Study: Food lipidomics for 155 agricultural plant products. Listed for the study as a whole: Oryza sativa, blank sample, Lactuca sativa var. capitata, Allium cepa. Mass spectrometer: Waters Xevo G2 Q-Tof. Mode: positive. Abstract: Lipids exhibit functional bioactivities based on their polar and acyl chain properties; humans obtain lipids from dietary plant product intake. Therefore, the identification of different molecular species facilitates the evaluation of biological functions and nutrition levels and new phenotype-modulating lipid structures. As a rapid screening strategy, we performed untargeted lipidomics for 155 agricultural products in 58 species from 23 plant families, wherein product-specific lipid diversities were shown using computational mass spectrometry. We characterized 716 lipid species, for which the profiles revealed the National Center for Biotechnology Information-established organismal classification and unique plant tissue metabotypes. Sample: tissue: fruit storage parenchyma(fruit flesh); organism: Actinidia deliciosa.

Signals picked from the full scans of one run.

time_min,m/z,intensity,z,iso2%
11.05,427.386,2.6e2,-,-
11.06,149.027,5.5e2,-,-
11.06,171.130,2.8e2,-,-
11.06,137.109,2.3e2,-,-
11.07,167.033,4.4e2,-,-
11.08,890.713,3.6e2,1,-
11.08,142.124,2.6e2,-,-
11.08,139.123,4.7e2,-,-
11.09,279.091,4.0e2,-,-
11.09,896.756,6.5e2,-,-
11.09,169.135,7.6e2,-,-
11.09,114.090,5.5e2,-,-
11.09,338.346,3.7e2,-,-
11.10,171.148,3.9e2,-,-
11.10,215.020,3.0e2,-,-
11.11,338.336,3.8e2,-,-
11.11,199.167,3.8e2,-,-
11.11,149.028,3.6e2,-,-
11.11,891.712,2.5e2,-,-
11.12,128.108,5.5e2,-,-
11.12,290.281,3.2e2,-,-
11.12,142.120,2.7e2,-,-
11.12,170.131,6.9e2,-,-
11.12,147.934,6.5e2,-,-
11.12,219.174,3.6e2,-,-
11.12,279.160,3.4e2,-,-
11.13,450.352,2.8e2,-,-
11.13,111.091,7.8e2,-,-
11.13,190.957,6.4e2,-,-
11.14,171.150,3.2e2,-,-
11.14,158.155,2.7e2,-,-
11.15,125.111,5.2e2,-,-
11.15,1040.969,2.5e2,-,-
11.16,129.101,4.5e2,-,-
11.16,171.148,3.3e2,-,-
11.16,111.093,7.3e2,-,-
11.17,427.379,5.1e2,-,-
11.17,151.121,4.7e2,-,-
11.17,155.120,3.5e2,-,-
11.17,871.593,3.1e2,-,-
11.17,301.216,3.1e2,-,-
11.17,215.017,2.9e2,-,-
11.17,128.112,2.7e2,-,-
11.18,156.138,2.5e2,-,-
11.18,183.149,6.4e2,-,-
11.18,169.133,9.6e2,-,-
11.18,890.725,4.5e2,-,-
11.18,114.090,2.9e2,-,-
11.18,167.035,2.8e2,-,-
11.18,111.088,2.8e2,-,-
11.18,118.086,2.4e2,-,-
11.19,338.340,2.7e2,-,-
11.20,392.289,4.1e2,-,-
11.20,215.020,3.2e2,-,-
11.20,450.357,3.0e2,-,-
11.20,714.516,4.2e2,-,-
11.21,149.024,9.4e2,-,-
11.21,151.124,3.4e2,-,-
11.21,167.033,4.5e2,-,-
11.23,171.135,3.7e2,-,-
11.23,891.709,3.1e2,-,-
11.23,896.759,2.8e2,-,-
11.23,128.109,4.1e2,-,-
11.23,207.160,3.1e2,-,-
11.24,128.106,5.4e2,-,-
11.24,309.228,3.0e2,-,-
11.25,170.149,6.8e2,-,-
11.25,129.102,3.2e2,-,-
11.25,965.942,2.5e2,-,-
11.25,171.152,3.9e2,-,-
11.25,392.285,3.8e2,-,-
11.25,165.142,2.3e2,-,-
11.26,190.955,4.1e2,-,-
11.26,838.764,4.8e2,-,-
11.26,139.123,4.1e2,-,-
11.26,155.116,3.0e2,-,-
11.27,215.016,3.1e2,-,-
11.27,896.780,3.1e2,-,-
11.27,167.037,2.6e2,-,-
11.27,890.695,2.5e2,-,-
11.28,118.083,2.5e2,-,-
11.29,427.380,2.4e2,-,-
11.30,990.922,4.2e2,-,-
11.30,199.169,4.1e2,-,-
11.30,142.121,2.6e2,-,-
11.30,199.174,5.2e2,-,-
11.30,413.265,2.3e2,-,-
11.31,142.124,2.4e2,-,-
11.31,188.958,9.2e2,-,-
11.31,190.959,6.9e2,-,-
11.31,338.341,3.4e2,-,-
11.31,427.377,3.3e2,-,-
11.32,149.933,7.9e2,-,-
11.32,128.108,6.9e2,-,-
11.32,449.336,2.2e2,-,-
11.32,149.017,8.3e2,-,-
11.32,1194.111,2.7e2,-,-
11.32,151.128,2.7e2,-,-
11.33,149.028,9.0e2,-,-
11.34,129.105,3.7e2,-,-
11.34,167.033,6.9e2,-,-
11.35,190.954,6.2e2,-,-
11.35,188.961,6.0e2,-,-
11.35,894.741,2.7e2,-,-
11.35,128.112,2.4e2,-,-
11.36,207.159,3.5e2,-,-
11.37,301.212,3.5e2,-,-
11.37,137.106,3.7e2,-,-
11.38,199.172,3.2e2,-,-
11.38,1592.437,3.2e2,-,-
11.38,1196.107,2.4e2,-,-
11.39,169.133,8.8e2,-,-
11.39,151.118,4.9e2,-,-
11.39,128.105,3.6e2,-,-
11.39,118.089,2.9e2,-,-
11.39,114.094,7.1e2,-,-
11.39,151.124,3.3e2,-,-
11.39,215.022,2.7e2,-,-
11.39,371.314,4.7e2,-,-
11.39,279.158,3.3e2,-,-
11.40,149.024,9.5e2,-,-
11.40,114.090,5.2e2,-,-
11.40,183.150,4.1e2,-,-
11.40,450.355,2.6e2,-,-
11.40,301.221,2.4e2,-,-
11.40,171.152,5.1e2,-,-
11.40,183.106,3.7e2,-,-
11.40,156.136,3.3e2,-,-
11.40,1195.141,3.2e2,-,-
11.41,129.101,2.5e2,-,-
11.42,169.132,8.3e2,-,-
11.42,155.120,7.3e2,-,-
11.42,199.165,5.6e2,-,-
11.42,147.927,4.3e2,-,-
11.42,251.185,2.8e2,-,-
11.42,215.015,2.6e2,-,-
11.42,1592.481,2.4e2,1,-
11.42,517.288,2.8e2,-,-
11.42,111.092,9.7e2,-,-
11.42,413.273,2.2e2,-,-
11.43,1286.007,2.6e2,-,-
11.43,198.160,2.4e2,-,-
11.44,125.107,5.3e2,-,-
11.44,165.138,2.8e2,-,-
11.44,1592.442,3.4e2,-,-
11.44,151.128,3.1e2,-,-
11.45,118.088,3.4e2,-,-
11.45,1196.130,7.0e2,-,-
11.46,190.957,5.0e2,-,-
11.47,151.122,3.8e2,-,-
11.47,142.127,3.3e2,-,-
11.47,1197.148,2.4e2,-,-
11.47,413.265,2.4e2,-,-
11.47,157.135,2.4e2,-,-
11.47,129.099,2.4e2,-,-
11.47,338.337,2.3e2,-,-
11.48,188.959,7.5e2,-,-
11.48,1195.132,5.7e2,-,-
11.48,128.107,5.6e2,-,-
11.48,139.127,3.1e2,-,-
11.48,155.123,2.8e2,-,-
11.48,1593.471,2.7e2,-,-
11.49,301.220,5.2e2,-,-
11.49,137.109,3.5e2,-,-
11.49,1284.017,2.9e2,-,-
11.49,156.136,2.7e2,-,-
11.49,207.160,2.3e2,-,-
11.50,188.956,7.3e2,-,-
11.50,1195.117,5.7e2,-,-
11.50,139.124,4.3e2,-,-
11.50,427.374,3.0e2,-,-
11.50,167.039,2.3e2,-,-
11.50,151.123,4.6e2,-,-
11.51,183.147,7.4e2,-,-
11.51,1197.113,2.7e2,-,-
11.51,190.952,4.4e2,-,-
11.52,167.030,3.5e2,-,-
11.53,155.119,4.7e2,-,-
11.53,142.125,3.3e2,-,-
11.53,207.155,2.8e2,-,-
11.54,199.167,5.7e2,-,-
11.54,197.162,2.6e2,-,-
11.54,1286.015,2.4e2,-,-
11.54,427.381,4.9e2,-,-
11.55,279.153,2.4e2,-,-
11.55,118.088,2.9e2,-,-
11.55,279.166,2.8e2,-,-
11.55,301.213,2.7e2,-,-
11.55,1591.494,2.2e2,-,-
11.56,158.149,3.3e2,-,-
11.57,128.108,5.6e2,-,-
11.57,139.122,6.7e2,-,-
11.57,894.747,2.3e2,-,-
11.58,279.161,4.2e2,-,-
11.58,199.171,2.8e2,-,-
11.58,209.085,4.1e2,-,-
11.58,128.102,3.0e2,-,-
11.58,215.015,2.9e2,-,-
11.58,1592.480,2.7e2,-,-
11.58,1593.506,2.4e2,-,-
